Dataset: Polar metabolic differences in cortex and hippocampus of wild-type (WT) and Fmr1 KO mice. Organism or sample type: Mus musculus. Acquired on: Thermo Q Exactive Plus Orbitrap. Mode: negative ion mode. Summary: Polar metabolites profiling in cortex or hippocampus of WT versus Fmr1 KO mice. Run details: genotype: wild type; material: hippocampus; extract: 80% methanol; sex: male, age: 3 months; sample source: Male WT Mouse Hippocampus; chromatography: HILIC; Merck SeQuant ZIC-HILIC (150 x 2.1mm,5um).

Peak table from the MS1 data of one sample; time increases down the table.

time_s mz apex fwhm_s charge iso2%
748 149.046 6.4e4 10 - -
748 160.051 6.2e4 13 - -
748 187.062 6.1e4 9 - -
748 125.034 6.0e4 10 - -
748 99.019 4.9e4 7 - -
748 138.066 4.7e4 9 - -
748 146.035 4.6e4 7 - -
748 112.039 4.3e4 108 - -
748 198.078 4.1e4 6 - -
748 151.050 3.2e4 16 - -
749 128.034 3.2e5 6 - -
749 118.040 8.3e4 31 - -
749 230.151 7.6e4 22 - -
749 286.057 7.2e4 19 - -
751 103.058 4.8e4 16 - -
751 244.166 4.5e4 21 - -
752 96.976 9.0e4 176 - -
755 110.023 3.1e5 7 1 -
755 130.040 1.0e5 10 - -
755 159.526 5.6e4 15 - -
755 243.081 4.0e4 25 - -
755 140.071 3.8e4 47 - -
755 137.060 3.5e4 52 - -
756 364.026 7.0e4 17 - -
756 533.174 3.9e4 18 - -
757 115.075 3.4e5 47 - -
757 216.051 1.2e5 17 - -
757 284.041 8.7e4 15 1 -
757 462.004 6.1e4 18 1 -
757 196.061 5.4e4 19 - -
757 238.127 4.8e4 186 - -
757 135.044 4.0e4 197 - -
757 113.023 3.8e4 74 - -
758 342.044 3.3e5 17 1 4
758 143.107 2.9e5 6 - -
758 319.063 2.2e5 22 - -
758 265.057 1.3e5 24 1 -
758 146.045 1.2e5 51 - -
758 172.061 5.9e4 19 - -
758 440.021 5.9e4 16 - -
758 358.018 4.2e4 16 - -
758 185.077 3.2e4 23 - -
760 129.091 2.8e5 17 - -
760 203.088 6.8e4 31 - -
760 219.066 3.1e4 20 - -
761 162.066 4.2e4 7 - -
761 144.056 3.2e4 7 - -
763 313.186 2.1e5 26 - -
763 185.090 8.1e4 23 - -
764 287.039 4.3e4 23 - -
765 165.018 1.1e5 48 - -
767 143.107 3.0e5 13 - -
767 198.917 3.4e4 103 - -
768 209.009 1.1e5 23 - -
769 411.090 3.1e4 142 - -
770 115.075 3.3e5 12 - -
770 88.039 2.8e5 10 - -
770 145.051 1.2e5 9 - -
770 138.066 3.1e4 6 - -
771 162.959 5.6e4 23 - -
771 146.071 3.3e4 6 - -
771 198.923 3.1e4 25 - -
776 244.906 3.3e4 9 - -
777 166.053 2.8e5 35 - -
777 145.051 1.4e5 4 - -
777 96.976 8.8e4 144 - -
777 160.051 3.9e4 10 - -
777 153.066 3.9e4 29 - -
779 88.039 3.0e5 6 - -
781 129.091 2.9e5 12 - -
786 162.957 3.4e4 26 - -
787 115.075 3.5e5 15 - -
787 131.034 1.0e5 6 - -
787 110.999 3.8e4 20 - -
790 107.035 3.3e5 6 - -
790 211.060 4.6e4 25 - -
790 233.924 4.1e4 118 - -
792 128.034 2.4e5 10 1 -
792 83.024 1.5e5 15 - -
792 90.008 1.3e5 121 - -
792 121.051 1.3e5 29 - -
792 157.051 1.3e5 28 - -
792 293.063 1.3e5 26 - -
792 118.040 1.1e5 28 - -
792 171.067 1.1e5 41 - -
792 154.061 9.6e4 76 - -
792 175.062 7.9e4 28 - -
792 172.062 7.7e4 10 - -
792 187.062 7.2e4 23 - -
792 189.077 6.5e4 28 - -
792 174.101 6.5e4 23 - -
792 177.077 6.2e4 15 - -
792 228.089 4.2e4 5 - -
792 201.077 3.8e4 29 - -
792 216.088 3.7e4 15 - -
792 229.062 4.0e4 25 - -
793 178.059 2.3e5 25 - -
793 235.078 1.2e5 25 - -
793 133.040 4.7e4 16 - -
793 391.180 4.6e4 18 - -
793 198.078 4.4e4 17 - -
793 164.071 3.3e4 198 - -
793 369.198 2.1e5 17 1 -
795 195.086 3.3e5 26 - -
795 156.077 1.4e5 23 - -
795 213.084 7.3e4 25 - -
795 144.056 5.2e4 31 - -
795 271.081 4.2e4 15 - -
795 135.055 3.7e4 32 - -
795 196.057 3.2e4 15 - -
796 301.051 5.6e4 28 - -
797 88.039 2.6e5 7 - -
797 232.924 2.3e5 172 - -
797 253.077 5.4e4 28 1 -
797 116.079 3.4e4 55 - -
797 122.032 3.2e4 166 - -
798 315.045 4.5e4 28 - -
799 145.051 2.4e5 20 - -
799 83.024 2.3e5 12 - -
799 122.035 2.0e5 20 - -
799 134.035 1.7e5 13 - -
799 91.029 1.6e5 31 - -
799 163.062 1.5e5 23 - -
799 136.050 1.5e5 23 - -
799 130.040 1.3e5 42 - -
799 105.045 1.3e5 23 - -
799 92.024 1.2e5 22 - -
799 147.067 9.8e4 17 - -
799 124.050 9.6e4 17 - -
799 162.066 8.6e4 28 - -
799 186.078 8.3e4 29 - -
799 107.024 7.8e4 25 - -
799 137.034 7.3e4 25 - -
799 81.044 7.3e4 20 - -
799 149.046 6.7e4 20 - -
799 202.073 6.5e4 19 - -
799 125.034 6.3e4 15 - -
799 110.035 6.3e4 25 - -
799 119.024 5.9e4 22 - -
799 160.051 5.4e4 19 - -
799 146.035 5.2e4 28 - -
799 138.066 4.9e4 13 - -
799 99.019 4.9e4 4 - -
799 116.024 4.8e4 25 - -
799 164.046 4.6e4 19 - -
799 166.061 4.2e4 23 - -
799 152.045 4.2e4 13 - -
799 150.030 4.1e4 4 - -
799 134.071 4.1e4 15 - -
799 138.030 3.9e4 12 - -
799 158.046 3.6e4 15 - -
799 135.029 3.4e4 63 - -
799 139.050 3.2e4 23 - -
800 258.157 5.8e4 24 - -
803 155.946 7.9e4 130 - -
803 113.034 3.7e4 36 - -
805 101.023 1.1e5 31 - -
806 88.039 2.7e5 7 - -
806 74.992 1.4e5 198 - -
809 145.061 4.3e4 194 - -
811 121.028 2.9e5 34 - -
812 78.958 3.4e5 7 - -
812 88.039 2.5e5 6 - -
815 90.970 1.6e5 41 - -
815 162.959 9.8e4 22 - -
815 113.060 3.1e4 15 - -
818 210.931 3.5e4 98 - -
819 132.056 3.2e5 12 - -
819 83.024 2.3e5 9 - -
819 148.051 1.7e5 9 - -
819 122.035 1.6e5 10 - -
819 134.035 1.6e5 9 - -
819 136.050 1.3e5 10 - -
819 131.035 1.2e5 13 - -
819 133.051 1.1e5 9 - -
819 108.019 1.1e5 10 - -
819 107.024 9.3e4 7 - -
819 175.062 8.8e4 9 - -
819 124.050 8.4e4 6 - -
819 107.043 8.3e4 9 - -
819 160.051 7.6e4 4 - -
819 110.035 6.8e4 9 - -
819 177.077 6.0e4 7 - -
819 149.046 6.0e4 9 - -
819 99.019 6.0e4 10 - -
819 125.034 5.3e4 9 - -
819 198.078 5.1e4 4 - -
819 116.024 4.8e4 6 - -
819 313.931 4.6e4 99 - -
819 138.066 4.3e4 9 - -
819 133.040 3.8e4 17 - -
819 166.061 3.7e4 4 - -
819 97.039 3.7e4 12 - -
819 139.050 3.5e4 9 - -
819 138.030 3.5e4 6 - -
819 152.045 3.4e4 6 - -
819 113.034 3.3e4 19 - -
819 135.055 3.2e4 6 - -
819 184.062 3.2e4 7 - -
822 123.044 1.5e5 15 - -
822 187.119 5.4e4 23 - -
824 74.992 1.5e5 18 - -
825 549.104 4.2e4 6 - -
827 83.024 2.4e5 7 - -
827 145.051 1.9e5 7 - -
827 148.051 1.7e5 18 - -
827 92.024 1.2e5 6 - -
827 82.028 1.2e5 79 - -
827 121.051 1.1e5 18 - -
827 130.040 1.0e5 32 - -
827 107.024 9.9e4 6 - -
827 175.062 9.8e4 6 - -
827 150.066 9.5e4 6 - -
827 124.050 9.1e4 6 - -
827 208.934 8.0e4 96 - -
827 95.024 7.1e4 7 - -
827 147.067 6.9e4 12 - -
827 125.034 6.0e4 6 - -
827 149.046 5.2e4 9 - -
827 202.073 5.1e4 12 - -
827 119.024 4.8e4 9 - -
827 160.051 4.7e4 38 - -
827 146.035 4.7e4 13 - -
827 133.040 4.7e4 12 - -
827 173.046 4.4e4 18 - -
827 172.062 4.4e4 12 - -
827 108.055 4.1e4 6 - -
827 216.088 4.1e4 6 - -
827 198.078 4.0e4 10 - -
827 164.046 4.0e4 6 - -
827 138.066 3.9e4 6 - -
827 152.046 3.9e4 6 - -
827 192.919 3.7e4 149 - -
827 135.055 3.6e4 18 - -
827 158.046 3.5e4 6 - -
827 151.050 3.3e4 23 - -
827 139.006 3.2e4 41 - -
828 292.892 5.4e4 146 - -
828 116.024 3.3e4 9 - -
828 116.958 3.1e4 26 - -
831 166.053 3.4e5 9 - -
832 131.035 1.1e5 9 - -
832 133.051 1.0e5 32 - -
832 146.071 5.3e4 12 - -
832 224.915 5.2e4 131 - -
835 94.992 1.3e5 103 - -
837 123.044 1.5e5 12 - -
837 74.992 1.3e5 6 - -
837 196.928 4.4e4 80 - -
838 149.046 4.4e4 19 - -
838 164.046 3.5e4 13 - -
838 206.162 3.2e4 200 - -
840 88.039 2.6e5 12 - -
840 235.953 4.4e4 63 - -
840 639.365 4.2e4 5 - -
841 114.932 4.1e4 18 - -
843 607.245 5.5e4 4 - -
843 152.926 3.3e4 53 - -
844 639.260 4.7e4 4 - -
844 286.912 4.3e4 63 - -
844 674.717 4.0e4 9 - -
844 639.312 3.7e4 9 - -
846 78.958 3.0e5 6 - -
846 130.086 2.0e5 182 - -
847 129.091 3.3e5 85 - -
847 674.884 3.8e4 13 - -
849 127.050 3.8e4 38 - -
849 166.061 3.1e4 10 - -
850 121.028 3.0e5 121 - -
851 674.773 4.2e4 7 - -
853 91.029 8.3e4 13 - -
853 119.024 4.5e4 20 - -
853 172.062 4.4e4 12 - -
853 177.077 3.4e4 13 - -
853 133.040 3.4e4 6 - -
853 201.077 3.2e4 6 - -
853 146.035 3.1e4 16 - -
854 88.039 2.7e5 7 - -
854 162.959 1.2e5 53 - -
859 166.053 3.5e5 25 - -
859 78.958 2.9e5 6 - -
860 119.024 3.5e4 23 - -
860 202.073 3.2e4 25 - -
862 133.086 3.1e4 19 - -
862 96.983 3.1e4 47 - -
862 133.991 3.1e4 119 - -
863 133.040 3.8e4 12 - -
863 173.046 3.3e4 26 - -
863 213.149 3.2e4 50 - -
866 145.051 1.4e5 18 - -
866 124.050 5.8e4 10 - -
866 110.035 4.9e4 12 - -
866 164.046 3.9e4 10 - -
866 99.019 3.7e4 12 - -
868 96.968 3.1e5 13 - -
868 116.927 2.0e5 15 - -
868 310.902 3.2e4 149 - -
869 74.992 1.6e5 34 - -
869 95.979 1.2e5 148 - -
870 78.958 2.9e5 7 - -
870 152.926 3.2e4 25 - -
872 131.035 8.7e4 19 - -
872 189.077 4.7e4 16 - -
873 143.107 3.5e5 6 - -
875 94.992 1.7e5 16 - -
878 123.044 1.6e5 26 - -
878 172.976 3.2e4 66 - -
884 152.926 3.2e4 26 - -
887 88.039 2.4e5 7 - -
888 122.035 1.2e5 16 - -
888 91.029 1.2e5 28 - -
888 131.035 8.5e4 4 - -
888 150.066 6.1e4 34 - -
888 186.078 5.3e4 34 - -
888 119.024 4.8e4 6 - -
888 177.077 4.1e4 4 - -
888 172.062 3.8e4 7 - -
888 144.056 3.8e4 34 - -
888 93.008 3.6e4 20 - -
888 166.061 3.2e4 6 - -
889 162.956 3.1e4 9 - -
897 145.051 1.2e5 7 - -
897 91.029 1.1e5 9 - -
897 107.024 7.8e4 6 - -
897 189.077 6.5e4 7 - -
897 175.062 6.5e4 6 - -
897 149.046 5.2e4 7 - -
897 160.051 5.0e4 7 - -
897 172.062 4.8e4 6 - -
897 202.073 4.6e4 7 - -
897 162.066 4.6e4 22 - -
897 187.062 4.3e4 10 - -
897 177.077 4.1e4 15 - -
897 146.035 3.7e4 7 - -
897 201.077 3.5e4 4 - -
897 173.046 3.4e4 6 - -
897 166.061 3.1e4 7 - -
898 162.959 1.1e5 29 - -
900 88.039 2.5e5 4 - -
903 74.992 1.5e5 7 - -
904 88.039 2.9e5 4 - -
904 96.968 2.5e5 4 - -
904 139.050 3.3e4 6 - -
906 128.034 1.8e5 9 - -
908 113.060 3.2e4 91 - -
910 116.079 3.3e4 114 - -
910 196.935 3.3e4 67 - -
911 123.044 1.6e5 13 - -
913 109.039 3.0e5 23 - -
913 132.056 2.1e5 7 - -
913 145.051 1.2e5 9 - -
913 136.050 1.1e5 9 - -
913 122.035 1.1e5 9 - -
913 144.056 3.8e4 9 - -
913 187.062 3.6e4 6 - -
914 96.968 2.5e5 12 - -
914 131.035 5.9e4 9 - -
914 152.045 4.0e4 7 - -
914 133.040 3.4e4 6 - -
917 94.992 2.1e5 45 - -
917 162.959 1.1e5 13 - -
917 125.899 3.3e4 9 - -
920 129.091 3.2e5 6 - -
920 96.968 2.6e5 23 - -
922 123.044 1.6e5 48 - -
927 94.992 2.4e5 12 - -
927 549.104 3.3e4 4 - -
929 83.024 3.4e5 12 - -
929 145.051 3.0e5 12 - -
929 121.040 2.9e5 164 - -
929 122.035 2.9e5 12 - -
929 148.051 2.9e5 12 - -
929 88.039 2.7e5 38 - -
929 134.035 2.5e5 12 - -
929 91.029 2.2e5 16 - -
929 136.050 2.1e5 13 - -
929 121.051 2.0e5 13 - -
929 163.062 2.0e5 12 - -
929 120.056 1.9e5 13 - -
929 157.051 1.9e5 12 - -
929 82.028 1.9e5 16 - -
929 171.067 1.8e5 15 - -
929 130.040 1.8e5 16 - -
929 105.045 1.7e5 12 - -
929 133.051 1.6e5 13 - -
929 118.040 1.6e5 16 - -
929 150.066 1.4e5 13 - -
929 175.062 1.4e5 9 - -
929 108.019 1.3e5 13 - -
929 95.024 1.3e5 12 - -
929 162.066 1.2e5 13 - -
929 124.050 1.2e5 10 - -
929 187.062 1.1e5 12 - -
929 186.078 1.1e5 12 - -
929 147.067 1.1e5 15 - -
929 160.051 1.1e5 9 - -
929 137.035 1.0e5 13 - -
929 189.077 1.0e5 12 - -
929 110.035 9.7e4 13 - -
929 149.046 9.5e4 12 - -
